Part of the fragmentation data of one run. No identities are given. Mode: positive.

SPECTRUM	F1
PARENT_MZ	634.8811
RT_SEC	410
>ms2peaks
	peak 90.9584 / 18
	peak 158.9485 / 57
	peak 174.9376 / 7
	peak 184.8745 / 8
	peak 226.8663 / 23
	peak 226.9393 / 100
	peak 228.9545 / 9
	peak 230.9512 / 8
	peak 232.9017 / 15
	peak 252.8662 / 7
	peak 284.9986 / 9
	peak 294.8529 / 32
	peak 302.2281 / 7
	peak 302.8975 / 11
	peak 310.3082 / 7
	peak 325.0773 / 7
	peak 339.1783 / 9
	peak 362.8372 / 10
	peak 466.4086 / 7
	peak 480.2075 / 8
	peak 574.3720 / 7
	peak 633.1293 / 8

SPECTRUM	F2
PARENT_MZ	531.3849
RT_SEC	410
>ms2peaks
	peak 90.9566 / 10
	peak 104.0537 / 5
	peak 158.9449 / 6
	peak 177.0052 / 7
	peak 178.9515 / 6
	peak 184.0589 / 6
	peak 184.8777 / 13
	peak 191.0146 / 6
	peak 212.2012 / 8
	peak 226.9395 / 15
	peak 267.1297 / 7
	peak 279.1490 / 8
	peak 283.2581 / 56
	peak 284.2547 / 12
	peak 285.2594 / 8
	peak 312.2639 / 6
	peak 329.0288 / 6
	peak 359.2466 / 6
	peak 465.2433 / 6
	peak 471.1031 / 6
	peak 495.8180 / 6
	peak 531.3804 / 100

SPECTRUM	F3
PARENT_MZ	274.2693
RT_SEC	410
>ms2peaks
	peak 83.0644 / 40
	peak 85.0799 / 30
	peak 88.0564 / 92
	peak 89.0601 / 40
	peak 106.0661 / 63
	peak 140.0522 / 31
	peak 165.0711 / 32
	peak 174.0841 / 25
	peak 182.0833 / 26
	peak 189.1003 / 35
	peak 214.0782 / 29
	peak 216.1275 / 32
	peak 254.2415 / 83
	peak 256.2516 / 100
	peak 272.2559 / 22

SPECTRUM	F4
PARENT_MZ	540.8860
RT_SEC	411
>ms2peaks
	peak 102.0745 / 8
	peak 103.0736 / 4
	peak 128.9396 / 5
	peak 158.9529 / 5
	peak 200.9406 / 100
	peak 252.8604 / 8
	peak 256.2539 / 36
	peak 257.2552 / 13
	peak 274.2650 / 12
	peak 282.1495 / 4
	peak 283.2509 / 12
	peak 284.2232 / 5
	peak 284.2887 / 25
	peak 285.2255 / 5
	peak 294.8599 / 10
	peak 311.2882 / 25
	peak 312.2923 / 9
	peak 333.1795 / 4
	peak 341.2397 / 5
	peak 362.8439 / 9
	peak 382.1483 / 5
	peak 537.2719 / 4

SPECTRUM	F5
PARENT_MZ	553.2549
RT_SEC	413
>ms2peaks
	peak 83.0423 / 2
	peak 128.9385 / 2
	peak 158.9501 / 3
	peak 200.9411 / 2
	peak 226.9419 / 3
	peak 256.2558 / 3
	peak 282.2787 / 5
	peak 285.0966 / 3
	peak 296.1247 / 2
	peak 298.3362 / 2
	peak 311.2840 / 6
	peak 315.1219 / 2
	peak 374.1950 / 2
	peak 389.3380 / 2
	peak 417.2295 / 2
	peak 419.1782 / 14
	peak 421.1851 / 3
	peak 437.2480 / 4
	peak 550.5450 / 2
	peak 550.6293 / 31
	peak 551.6285 / 14
	peak 553.2531 / 100

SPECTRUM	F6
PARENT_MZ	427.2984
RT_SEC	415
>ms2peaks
	peak 90.9573 / 100
	peak 110.0762 / 6
	peak 142.0070 / 7
	peak 158.9483 / 65
	peak 184.0614 / 6
	peak 184.8732 / 4
	peak 188.0247 / 6
	peak 224.9678 / 9
	peak 226.8770 / 6
	peak 226.9402 / 24
	peak 301.1289 / 22
	peak 315.1143 / 11
	peak 321.1971 / 4
	peak 330.1739 / 7
	peak 357.1249 / 8
	peak 357.1559 / 14
	peak 358.0063 / 6
	peak 384.2799 / 7
	peak 389.3201 / 5
	peak 424.9885 / 5
	peak 425.2841 / 14
	peak 427.3028 / 94

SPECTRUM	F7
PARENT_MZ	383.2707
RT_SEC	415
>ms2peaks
	peak 90.9602 / 13
	peak 184.1157 / 12
	peak 193.1369 / 10
	peak 222.1356 / 17
	peak 230.1237 / 9
	peak 231.1076 / 7
	peak 289.0871 / 8
	peak 340.2271 / 7
	peak 340.3658 / 10
	peak 381.1461 / 13
	peak 383.2724 / 100

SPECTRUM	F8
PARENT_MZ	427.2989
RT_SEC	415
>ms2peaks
	peak 83.0422 / 5
	peak 90.9576 / 100
	peak 127.0971 / 7
	peak 149.0413 / 5
	peak 158.9491 / 53
	peak 169.0182 / 5
	peak 170.9945 / 5
	peak 189.0070 / 8
	peak 226.9386 / 14
	peak 237.0993 / 6
	peak 254.0933 / 6
	peak 305.1217 / 5
	peak 311.2918 / 5
	peak 315.1204 / 9
	peak 357.1328 / 10
	peak 358.1416 / 6
	peak 361.1590 / 5
	peak 373.1804 / 5
	peak 402.2014 / 6
	peak 425.2201 / 6
	peak 425.2784 / 30
	peak 427.2971 / 61

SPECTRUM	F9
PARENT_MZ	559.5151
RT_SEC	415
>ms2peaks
	peak 90.9575 / 10
	peak 97.0832 / 7
	peak 111.0623 / 9
	peak 128.9326 / 17
	peak 158.9520 / 15
	peak 193.0692 / 7
	peak 200.9357 / 12
	peak 216.9180 / 8
	peak 218.9935 / 8
	peak 222.1442 / 11
	peak 256.2526 / 14
	peak 288.1622 / 9
	peak 311.2801 / 11
	peak 316.1801 / 7
	peak 321.2613 / 9
	peak 357.1398 / 15
	peak 367.7911 / 10
	peak 473.1175 / 9
	peak 555.8806 / 7
	peak 557.2335 / 7
	peak 557.4288 / 11
	peak 559.5182 / 100

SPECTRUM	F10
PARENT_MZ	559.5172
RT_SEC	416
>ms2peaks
	peak 80.9268 / 4
	peak 83.0416 / 4
	peak 90.9566 / 8
	peak 128.9373 / 8
	peak 158.9464 / 12
	peak 160.9084 / 4
	peak 204.9706 / 5
	peak 216.9065 / 12
	peak 217.9127 / 5
	peak 226.9364 / 5
	peak 249.1397 / 5
	peak 256.2541 / 4
	peak 266.1731 / 3
	peak 283.2603 / 5
	peak 288.1499 / 8
	peak 317.1289 / 5
	peak 346.7867 / 4
	peak 455.3429 / 4
	peak 555.8180 / 4
	peak 557.3185 / 4
	peak 557.3491 / 4
	peak 559.5181 / 100

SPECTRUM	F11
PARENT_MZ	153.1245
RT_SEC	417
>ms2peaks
	peak 82.0479 / 2
	peak 96.0618 / 24
	peak 98.0667 / 5
	peak 109.0606 / 2
	peak 110.0621 / 3
	peak 111.0749 / 13
	peak 114.0733 / 2
	peak 122.0543 / 2
	peak 124.9061 / 2
	peak 138.0997 / 4
	peak 153.1238 / 100

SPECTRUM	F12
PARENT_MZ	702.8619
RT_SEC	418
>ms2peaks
	peak 90.9572 / 15
	peak 95.9731 / 2
	peak 137.0447 / 2
	peak 158.9476 / 17
	peak 159.9566 / 2
	peak 167.0961 / 2
	peak 184.8786 / 4
	peak 226.9399 / 100
	peak 228.9508 / 2
	peak 294.8640 / 2
	peak 294.9300 / 6
	peak 327.1472 / 2
	peak 330.0164 / 3
	peak 335.2434 / 2
	peak 359.9431 / 3
	peak 362.8415 / 4
	peak 362.9228 / 6
	peak 380.2311 / 3
	peak 495.2608 / 2
	peak 503.2988 / 2
	peak 559.1225 / 2
	peak 700.5558 / 2

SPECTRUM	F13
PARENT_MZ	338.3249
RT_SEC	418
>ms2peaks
	peak 83.0658 / 87
	peak 86.0409 / 28
	peak 93.0509 / 69
	peak 95.0653 / 60
	peak 97.0472 / 18
	peak 97.0831 / 100
	peak 100.0569 / 28
	peak 107.0682 / 27
	peak 109.0821 / 30
	peak 111.0621 / 28
	peak 111.0980 / 46
	peak 114.0742 / 91
	peak 121.0841 / 65
	peak 126.0861 / 18
	peak 135.1003 / 77
	peak 137.1180 / 19
	peak 149.1151 / 17
	peak 167.1301 / 21
	peak 177.1514 / 23
	peak 251.2250 / 31
	peak 296.1429 / 23
	peak 321.3065 / 22

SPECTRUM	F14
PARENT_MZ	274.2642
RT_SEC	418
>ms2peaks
	peak 80.9291 / 7
	peak 85.0835 / 4
	peak 88.0578 / 21
	peak 90.0381 / 5
	peak 100.0556 / 4
	peak 102.0728 / 9
	peak 106.0686 / 17
	peak 124.0413 / 4
	peak 137.0904 / 7
	peak 174.1171 / 3
	peak 212.2242 / 3
	peak 226.2437 / 4
	peak 228.2640 / 9
	peak 230.1259 / 3
	peak 249.0963 / 4
	peak 254.2380 / 17
	peak 256.2558 / 31
	peak 270.3083 / 4
	peak 272.2876 / 4
	peak 272.3142 / 4
	peak 274.2649 / 100

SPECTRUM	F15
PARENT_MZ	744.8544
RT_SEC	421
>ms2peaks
	peak 90.9592 / 3
	peak 128.9359 / 5
	peak 158.9492 / 9
	peak 200.9402 / 100
	peak 201.9444 / 6
	peak 226.9394 / 13
	peak 310.9217 / 4
	peak 336.9204 / 39
	peak 352.9092 / 6
	peak 382.8967 / 3
	peak 404.9106 / 16
	peak 405.9115 / 5
	peak 437.1854 / 3
	peak 472.9042 / 5
	peak 499.1455 / 4
	peak 514.8834 / 4
	peak 526.0823 / 3
	peak 540.8941 / 6
	peak 582.9108 / 3
	peak 660.8074 / 3
	peak 676.4347 / 3
	peak 677.4349 / 4

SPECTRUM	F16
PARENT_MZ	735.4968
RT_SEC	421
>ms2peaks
	peak 83.0393 / 100
	peak 90.9569 / 9
	peak 125.1127 / 11
	peak 128.9409 / 12
	peak 200.9382 / 39
	peak 216.9170 / 10
	peak 226.9417 / 41
	peak 273.9788 / 9
	peak 325.0667 / 11
	peak 326.8924 / 10
	peak 336.9298 / 13
	peak 350.3432 / 11
	peak 351.3333 / 14
	peak 352.9073 / 9
	peak 358.1389 / 13
	peak 360.2112 / 10
	peak 393.2161 / 11
	peak 535.9423 / 9
	peak 536.7706 / 9
	peak 649.2350 / 9
	peak 673.4885 / 11
	peak 674.5468 / 12

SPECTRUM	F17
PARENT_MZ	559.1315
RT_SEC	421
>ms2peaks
	peak 82.9261 / 6
	peak 90.9570 / 16
	peak 128.9366 / 5
	peak 149.9435 / 5
	peak 158.9483 / 6
	peak 191.0555 / 4
	peak 216.9115 / 10
	peak 221.1104 / 6
	peak 223.0513 / 6
	peak 226.9417 / 10
	peak 240.9109 / 5
	peak 283.2547 / 4
	peak 296.2859 / 4
	peak 311.2885 / 17
	peak 317.1242 / 4
	peak 357.1465 / 10
	peak 418.8542 / 3
	peak 473.3155 / 3
	peak 556.5058 / 3
	peak 557.3411 / 7
	peak 557.4370 / 7
	peak 559.1302 / 100

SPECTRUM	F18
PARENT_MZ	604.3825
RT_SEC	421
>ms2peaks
	peak 90.9570 / 2
	peak 101.0545 / 1
	peak 128.9390 / 2
	peak 158.9500 / 3
	peak 160.9589 / 2
	peak 172.8491 / 2
	peak 190.9106 / 1
	peak 200.9393 / 30
	peak 297.0280 / 2
	peak 329.2383 / 2
	peak 336.9211 / 2
	peak 346.0408 / 1
	peak 352.8020 / 2
	peak 474.2435 / 2
	peak 490.8218 / 1
	peak 548.3158 / 13
	peak 549.3193 / 3
	peak 572.8489 / 1
	peak 601.9942 / 2
	peak 602.3662 / 13
	peak 602.4156 / 2
	peak 604.3812 / 100

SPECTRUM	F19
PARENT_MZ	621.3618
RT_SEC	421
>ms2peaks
	peak 83.0390 / 11
	peak 128.9409 / 11
	peak 148.9332 / 13
	peak 158.9498 / 12
	peak 200.9352 / 15
	peak 216.9051 / 16
	peak 226.9372 / 26
	peak 229.0844 / 10
	peak 253.1344 / 11
	peak 288.9280 / 14
	peak 312.2946 / 13
	peak 333.9372 / 11
	peak 429.3775 / 12
	peak 437.1962 / 12
	peak 462.2951 / 14
	peak 539.9954 / 34
	peak 541.1133 / 10
	peak 552.3666 / 12
	peak 618.4172 / 14
	peak 618.4664 / 12
	peak 619.4529 / 29
	peak 621.3645 / 100

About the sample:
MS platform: maXis
Preparation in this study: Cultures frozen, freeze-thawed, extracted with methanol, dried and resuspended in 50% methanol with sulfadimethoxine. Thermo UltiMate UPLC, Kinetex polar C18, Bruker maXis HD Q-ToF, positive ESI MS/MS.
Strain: Propionibacterium acnes HL005PA1
Method: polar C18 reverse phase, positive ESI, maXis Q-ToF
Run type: medium control
Time: 72 h anaerobic incubation
Extract: methanol
Medium: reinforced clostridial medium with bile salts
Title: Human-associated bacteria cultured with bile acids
